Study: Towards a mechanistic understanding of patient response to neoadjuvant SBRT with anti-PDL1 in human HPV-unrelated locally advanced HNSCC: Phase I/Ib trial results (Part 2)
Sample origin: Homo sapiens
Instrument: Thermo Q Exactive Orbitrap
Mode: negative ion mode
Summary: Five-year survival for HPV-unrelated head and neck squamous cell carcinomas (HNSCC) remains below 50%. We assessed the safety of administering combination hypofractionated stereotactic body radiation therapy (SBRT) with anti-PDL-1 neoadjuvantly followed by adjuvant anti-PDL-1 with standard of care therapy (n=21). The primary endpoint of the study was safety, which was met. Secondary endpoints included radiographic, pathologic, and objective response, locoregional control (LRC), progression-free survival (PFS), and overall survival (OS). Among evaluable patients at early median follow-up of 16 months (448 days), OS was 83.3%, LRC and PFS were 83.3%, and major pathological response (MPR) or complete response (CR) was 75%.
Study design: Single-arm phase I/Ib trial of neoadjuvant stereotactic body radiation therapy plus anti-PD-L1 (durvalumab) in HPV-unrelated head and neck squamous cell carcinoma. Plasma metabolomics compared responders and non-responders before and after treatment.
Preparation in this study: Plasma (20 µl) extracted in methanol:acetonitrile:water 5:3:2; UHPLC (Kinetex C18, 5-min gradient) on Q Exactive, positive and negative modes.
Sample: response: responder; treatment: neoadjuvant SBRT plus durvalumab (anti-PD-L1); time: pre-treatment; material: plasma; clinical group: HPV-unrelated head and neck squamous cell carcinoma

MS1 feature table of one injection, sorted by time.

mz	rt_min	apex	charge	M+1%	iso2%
153.091	4.82	5.8e3	-	-	-
68.994	4.82	4.4e3	-	-	-
96.031	4.82	4.4e3	-	-	-
154.935	4.85	4.9e3	-	-	-
83.049	4.85	4.5e3	-	-	-
154.927	4.85	4.3e3	-	-	-
122.043	4.85	3.9e3	-	-	-
126.943	4.86	4.3e3	-	-	-
131.035	4.87	1.4e4	-	-	-
143.035	4.87	5.9e3	-	-	-
157.024	4.87	5.0e3	-	-	-
142.995	4.87	4.6e3	-	-	-
122.966	4.87	4.5e3	-	-	-
126.864	4.88	4.4e3	-	-	-
402.995	4.88	4.2e3	-	-	-
156.954	4.88	3.9e3	-	-	-
126.935	4.88	3.7e3	-	-	-
220.960	4.88	3.3e3	-	-	-
144.073	4.88	4.6e3	-	-	-
83.995	4.88	4.5e3	-	-	-
213.149	4.89	5.0e3	-	-	-
165.077	4.89	4.6e3	-	-	-
153.054	4.89	4.6e3	-	-	-
133.998	4.89	4.3e3	-	-	-
131.035	4.90	1.2e4	-	-	-
106.016	4.90	5.2e3	-	-	-
145.061	4.90	4.7e3	-	-	-
158.046	4.90	4.6e3	-	-	-
110.071	4.90	4.4e3	-	-	-
189.041	4.92	4.1e3	-	-	-
131.035	4.93	1.4e4	-	-	-
154.086	4.93	5.0e3	-	-	-
118.950	4.93	5.0e3	-	-	-
178.858	4.93	4.8e3	-	-	-
158.089	4.93	4.7e3	-	-	-
150.055	4.93	4.4e3	-	-	-
134.024	4.93	4.3e3	-	-	-
346.056	4.93	4.3e3	-	-	-
195.051	4.94	4.7e3	-	-	-
172.105	4.94	4.4e3	-	-	-
232.921	4.94	3.5e3	-	-	-
112.022	4.95	5.5e3	-	-	-
165.066	4.95	3.8e3	-	-	-
171.076	4.96	4.6e3	-	-	-
125.928	4.96	4.2e3	-	-	-
96.031	4.99	4.6e3	-	-	-
142.995	4.99	3.8e3	-	-	-
